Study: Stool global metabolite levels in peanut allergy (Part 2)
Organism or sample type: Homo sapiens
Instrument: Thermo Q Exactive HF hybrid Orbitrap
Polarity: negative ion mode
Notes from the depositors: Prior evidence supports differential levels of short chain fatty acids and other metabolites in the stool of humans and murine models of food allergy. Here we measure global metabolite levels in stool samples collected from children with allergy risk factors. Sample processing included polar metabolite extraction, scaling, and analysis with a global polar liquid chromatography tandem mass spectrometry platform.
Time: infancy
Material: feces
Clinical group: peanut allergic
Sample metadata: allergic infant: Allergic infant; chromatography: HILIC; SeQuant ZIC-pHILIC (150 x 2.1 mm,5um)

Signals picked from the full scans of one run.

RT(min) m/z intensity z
8.43 119.025 9.2e4 -
8.43 342.130 8.5e4 -
8.43 235.082 7.1e4 -
8.43 113.539 7.1e4 -
8.43 236.065 5.9e4 -
8.43 489.219 5.2e4 -
8.43 299.049 5.1e4 -
8.43 195.038 4.6e4 -
8.46 216.064 2.0e5 -
8.46 220.082 1.9e5 1
8.46 171.077 1.9e5 -
8.46 141.066 1.7e5 -
8.46 566.184 1.7e5 1
8.46 121.029 1.5e5 -
8.46 439.219 1.3e5 1
8.46 131.034 9.7e4 -
8.46 113.024 9.5e4 -
8.46 492.183 5.8e4 -
8.46 453.124 5.6e4 -
8.46 217.083 5.6e4 -
8.46 99.044 5.2e4 -
8.46 112.040 4.3e4 -
8.49 153.066 3.3e5 -
8.49 155.046 2.3e5 -
8.49 149.045 2.1e5 -
8.49 143.045 1.7e5 -
8.49 404.167 6.0e4 -
8.49 136.040 5.8e4 -
8.49 322.115 5.2e4 -
8.49 103.998 4.9e4 -
8.49 129.091 4.7e4 -
8.49 172.097 4.4e4 -
8.49 390.116 4.4e4 -
8.51 166.054 2.3e5 -
8.51 143.107 1.9e5 -
8.51 137.550 1.7e5 -
8.51 113.035 1.7e5 -
8.51 115.076 1.3e5 -
8.51 185.567 1.0e5 2
8.51 316.115 9.8e4 -
8.51 372.141 9.6e4 -
8.51 161.008 8.9e4 -
8.51 250.094 7.3e4 -
8.51 356.182 5.8e4 -
8.51 215.818 5.5e4 -
8.51 275.125 4.9e4 -
8.53 215.126 3.0e5 1
8.53 215.012 3.0e5 -
8.53 599.721 2.9e5 2
8.53 71.013 2.2e5 -
8.53 251.078 2.1e5 -
8.53 390.152 2.0e5 -
8.53 313.104 1.6e5 1
8.53 260.078 1.2e5 -
8.53 359.661 1.2e5 -
8.53 89.009 6.8e4 -
8.53 85.028 6.5e4 -
8.53 165.040 6.2e4 -
8.53 314.136 5.6e4 -
8.53 235.170 5.5e4 -
8.56 171.066 1.3e5 -
8.56 328.151 9.5e4 -
8.56 125.035 6.6e4 -
8.56 344.146 6.2e4 -
8.56 131.071 4.9e4 -
8.56 212.067 4.7e4 -
8.56 140.035 4.5e4 -
8.56 458.153 4.3e4 -
8.58 133.086 1.5e5 -
8.58 436.194 6.4e4 -
8.58 395.130 5.9e4 -
8.58 217.028 5.1e4 -
8.61 257.103 1.4e5 -
8.61 359.146 1.4e5 1
8.61 275.114 9.2e4 -
8.61 720.331 5.7e4 -
8.61 72.992 5.5e4 -
8.61 573.253 4.9e4 -
8.63 189.076 2.1e5 -
8.63 173.008 1.6e5 -
8.63 439.183 1.3e5 -
8.63 372.116 9.6e4 -
8.63 170.997 6.9e4 -
8.63 445.158 6.5e4 -
8.63 141.066 6.0e4 -
8.63 277.129 4.3e4 -
8.65 145.061 2.4e5 -
8.65 260.089 2.0e5 -
8.65 219.088 1.9e5 2
8.65 214.021 1.8e5 -
8.65 129.019 1.8e5 -
8.65 152.023 1.6e5 -
8.65 320.146 1.4e5 1
8.65 93.044 1.2e5 -
8.65 247.119 9.6e4 -
8.65 202.072 9.4e4 -
8.65 303.059 8.8e4 -
8.65 329.219 6.0e4 -
8.65 326.074 4.6e4 -
8.65 363.141 4.6e4 -
8.65 601.272 4.4e4 -
8.68 150.991 2.4e5 -
8.68 381.117 1.1e5 -
8.68 450.173 9.1e4 -
8.68 409.137 7.1e4 -
8.68 211.588 7.0e4 -
8.68 229.145 6.4e4 -
8.68 235.008 6.3e4 -
8.68 240.062 6.1e4 -
8.68 459.173 4.3e4 -
8.70 304.104 9.9e4 -
8.70 309.138 8.2e4 -
8.70 251.064 8.0e4 -
8.70 229.020 7.2e4 -
8.70 367.137 7.2e4 -
8.70 176.056 5.9e4 -
8.73 243.062 1.6e5 -
8.73 150.993 1.5e5 -
8.73 265.094 1.1e5 -
8.73 96.969 7.3e4 -
8.73 153.030 6.0e4 -
8.73 113.035 5.8e4 -
8.75 385.173 3.4e5 1
8.75 244.082 1.2e5 -
8.75 125.035 9.6e4 -
8.75 221.066 9.2e4 -
8.75 619.283 6.9e4 1
8.75 207.038 6.8e4 -
8.75 95.979 6.4e4 -
8.75 300.133 6.3e4 -
8.75 192.082 5.8e4 -
8.75 349.125 5.6e4 -
8.75 74.993 5.2e4 -
8.75 246.098 5.2e4 -
8.75 303.120 4.8e4 -
8.77 101.060 2.0e5 -
8.77 115.076 1.1e5 -
8.77 88.039 7.2e4 -
8.77 152.986 6.3e4 -
8.79 157.050 1.0e5 -
8.79 217.046 9.6e4 -
8.79 255.110 8.2e4 -
8.79 263.077 7.4e4 -
8.79 191.019 6.8e4 -
8.79 144.048 5.7e4 -
8.79 310.043 5.6e4 -
8.79 91.039 5.0e4 -
8.81 292.104 2.1e5 1
8.81 172.061 7.5e4 -
8.81 96.976 4.6e4 -
8.81 142.050 4.3e4 -
8.83 103.039 1.6e5 -
8.86 179.556 1.0e5 -
8.86 289.104 6.7e4 -
8.86 144.048 6.5e4 -
8.86 360.120 6.3e4 -
8.86 267.072 5.8e4 -
8.86 257.078 5.6e4 -
8.89 175.072 2.5e5 -
8.89 363.120 1.3e5 1
8.91 197.012 1.9e5 -
8.91 177.569 1.2e5 2
8.91 91.039 7.1e4 -
8.91 98.024 6.3e4 -
8.91 440.188 5.0e4 -
8.91 313.115 4.9e4 -
8.91 343.210 4.8e4 -
8.91 129.042 4.3e4 -
8.94 115.076 1.3e5 -
8.94 360.178 7.3e4 -
8.94 95.979 6.4e4 -
8.96 302.136 3.5e5 1
8.96 230.067 2.2e5 -
8.96 101.060 1.9e5 -
8.96 148.043 1.4e5 -
8.96 132.030 9.4e4 -
8.96 275.075 7.7e4 -
8.96 116.093 7.2e4 -
8.96 355.010 5.7e4 -
8.96 388.137 5.4e4 -
8.96 146.045 5.3e4 -
8.96 194.581 5.3e4 -
8.96 144.048 4.4e4 -
8.96 193.097 4.3e4 -
8.98 187.036 1.0e5 -
8.98 204.030 7.3e4 -
8.98 276.120 6.2e4 -
8.98 150.563 4.7e4 -
8.98 278.088 4.7e4 -
9.01 166.054 2.2e5 -
9.01 316.088 2.0e5 -
9.01 217.108 1.9e5 1
9.01 74.993 7.7e4 -
9.01 128.071 6.7e4 -
9.01 162.077 6.0e4 -
9.01 237.040 5.5e4 -
9.01 384.151 5.1e4 -
9.03 111.019 2.5e5 -
9.03 433.156 7.0e4 -
9.03 142.050 5.7e4 -
